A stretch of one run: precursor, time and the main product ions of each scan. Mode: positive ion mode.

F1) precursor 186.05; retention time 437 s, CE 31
169.06 [1.000] 167.12 [0.777] 170.04 [0.659] 110.09 [0.321] 168.24 [0.319] 123.24 [0.250] 139.22 [0.149] 151.11 [0.142] 157.20 [0.128] 142.89 [0.107]
120.06 [0.076] 140.22 [0.069] 104.14 [0.065] 95.01 [0.061] 111.17 [0.060] 149.21 [0.058] 77.11 [0.046] 138.39 [0.040] 158.16 [0.040] 153.18 [0.039]
125.06 [0.036] 126.16 [0.033] 97.21 [0.029] 141.18 [0.027] 150.37 [0.023] 109.23 [0.022]

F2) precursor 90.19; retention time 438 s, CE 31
72.08 [1.000] 62.21 [0.427] 61.51 [0.189] 60.53 [0.030] 73.09 [0.030] 58.11 [0.022]

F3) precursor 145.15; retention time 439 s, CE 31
127.04 [1.000] 99.09 [0.254] 85.13 [0.202] 101.98 [0.099] 98.17 [0.049] 126.02 [0.040] 103.14 [0.028]

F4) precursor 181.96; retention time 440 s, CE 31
134.15 [1.000] 133.10 [0.504] 163.97 [0.459] 135.13 [0.403] 163.26 [0.155] 154.14 [0.079] 136.11 [0.066] 153.16 [0.041] 162.00 [0.038] 164.99 [0.031]
161.05 [0.024]

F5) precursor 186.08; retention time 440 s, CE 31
169.04 [1.000] 167.07 [0.630] 170.01 [0.485] 168.26 [0.380] 110.10 [0.324] 123.12 [0.263] 151.00 [0.164] 139.05 [0.107] 157.13 [0.103] 143.16 [0.067]
111.17 [0.060] 120.04 [0.059] 140.17 [0.057] 95.08 [0.056] 158.09 [0.055] 149.07 [0.045] 104.06 [0.045] 142.50 [0.039] 77.13 [0.038] 153.15 [0.034]
126.16 [0.030] 138.08 [0.029] 125.19 [0.028] 107.16 [0.022] 141.05 [0.021] 127.17 [0.021]

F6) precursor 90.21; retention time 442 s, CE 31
72.06 [1.000] 62.19 [0.337] 61.49 [0.195] 73.12 [0.044] 60.44 [0.024]

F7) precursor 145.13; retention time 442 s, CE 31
126.99 [1.000] 99.11 [0.278] 85.12 [0.233] 101.99 [0.070] 98.13 [0.050] 103.13 [0.029]

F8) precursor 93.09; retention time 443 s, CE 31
75.13 [1.000] 57.17 [0.122]

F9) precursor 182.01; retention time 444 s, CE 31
134.14 [1.000] 133.11 [0.479] 135.14 [0.422] 163.98 [0.273] 163.21 [0.131] 154.09 [0.073] 136.11 [0.059] 162.00 [0.036] 153.07 [0.035] 165.06 [0.034]
139.04 [0.028] 105.21 [0.026] 161.11 [0.024] 123.14 [0.023]

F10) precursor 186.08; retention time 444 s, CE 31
169.03 [1.000] 167.05 [0.610] 170.10 [0.498] 168.31 [0.381] 110.10 [0.297] 123.11 [0.262] 150.99 [0.164] 157.20 [0.141] 139.08 [0.101] 143.09 [0.088]
120.12 [0.066] 158.20 [0.057] 140.13 [0.056] 111.12 [0.056] 95.14 [0.048] 104.16 [0.045] 149.10 [0.042] 153.06 [0.040] 125.17 [0.031] 77.15 [0.029]
142.23 [0.026] 126.17 [0.026] 138.05 [0.024] 141.16 [0.022] 154.11 [0.020]

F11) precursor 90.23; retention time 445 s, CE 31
72.07 [1.000] 62.12 [0.509] 61.51 [0.205] 73.13 [0.084] 60.31 [0.038] 90.04 [0.027]

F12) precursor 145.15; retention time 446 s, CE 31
127.08 [1.000] 85.07 [0.288] 99.09 [0.259] 102.00 [0.067] 98.26 [0.048] 103.18 [0.027] 86.13 [0.020]

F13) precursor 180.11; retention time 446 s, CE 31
163.09 [1.000] 134.13 [0.755] 133.10 [0.725] 161.99 [0.394] 150.90 [0.320] 152.11 [0.293] 135.09 [0.194] 161.07 [0.158] 132.20 [0.096] 146.98 [0.073]
153.08 [0.057] 137.11 [0.048] 105.12 [0.044] 148.02 [0.036] 138.14 [0.029] 121.18 [0.027] 123.17 [0.026] 165.15 [0.025] 145.13 [0.022]

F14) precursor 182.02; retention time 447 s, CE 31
134.14 [1.000] 133.17 [0.492] 135.15 [0.456] 164.05 [0.252] 163.24 [0.154] 154.08 [0.071] 136.13 [0.064] 162.10 [0.043] 105.16 [0.042] 165.05 [0.035]
153.13 [0.031]

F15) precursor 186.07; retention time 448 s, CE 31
169.04 [1.000] 167.08 [0.678] 170.03 [0.392] 168.27 [0.356] 110.08 [0.335] 123.19 [0.231] 151.13 [0.129] 157.16 [0.118] 139.13 [0.091] 140.16 [0.079]
142.99 [0.075] 149.17 [0.056] 120.12 [0.054] 95.03 [0.042] 152.97 [0.040] 111.21 [0.039] 150.15 [0.036] 158.13 [0.036] 104.12 [0.036] 126.21 [0.032]
138.10 [0.031] 77.12 [0.027] 142.25 [0.024] 125.17 [0.024] 141.13 [0.023]

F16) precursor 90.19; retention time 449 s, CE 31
72.07 [1.000] 62.15 [0.593] 61.21 [0.212] 73.07 [0.084]

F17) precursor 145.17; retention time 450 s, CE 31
127.08 [1.000] 85.10 [0.354] 99.09 [0.272] 126.25 [0.061] 102.09 [0.049] 98.16 [0.044] 103.16 [0.031] 128.15 [0.023] 86.11 [0.022]

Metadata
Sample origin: Rattus norvegicus
Mass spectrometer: Thermo Q Exactive Orbitrap
Material: brain tissue
Method: positive mode, reversed phase C18-PFP
Run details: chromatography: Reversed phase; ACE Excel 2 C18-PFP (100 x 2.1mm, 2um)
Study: Cocaine administration and withdrawal
Accession: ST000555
